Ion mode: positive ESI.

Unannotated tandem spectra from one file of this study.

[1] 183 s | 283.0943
79.0216, 409
84.9602, 940
92.0265, 320
98.9755, 396
162.9741, 365
176.9898, 261
180.9841, 1000
181.9871, 670
191.1428, 310
244.0875, 283

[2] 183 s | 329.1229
262.0526, 307
329.1229, 1000

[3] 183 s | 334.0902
290.1749, 245
334.0902, 1000

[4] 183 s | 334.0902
79.0216, 525
133.9591, 462
163.0392, 967
177.9495, 605
195.9596, 1000
255.9628, 697
283.0856, 335

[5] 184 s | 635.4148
635.4142, 1000

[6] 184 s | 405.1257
92.0304, 159
225.0799, 1000
243.0903, 356
327.1120, 157

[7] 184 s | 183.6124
163.0993, 1000
164.1023, 27
183.6124, 35

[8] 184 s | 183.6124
82.0655, 35
84.0811, 85
95.0857, 22
142.0756, 73
144.9878, 26
149.0835, 97
159.0677, 40
160.0756, 36
163.0990, 1000
173.0833, 38

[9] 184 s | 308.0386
163.0993, 1000
164.1023, 27
202.1060, 37
242.1175, 20
282.1488, 134
283.1522, 27
293.1647, 73
296.1646, 40
308.0386, 45

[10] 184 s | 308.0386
79.0217, 1000
116.0053, 189
172.0114, 77
193.0091, 78
197.0127, 61
202.0131, 221
239.0289, 83
278.0372, 179

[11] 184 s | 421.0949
163.0993, 1000
164.1023, 27
202.1060, 37
242.1175, 20
282.1488, 134
283.1522, 27
293.1647, 73
296.1646, 40
308.0386, 45
421.0949, 50

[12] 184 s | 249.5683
203.0663, 642
231.0747, 543
235.1330, 442
242.0731, 1000
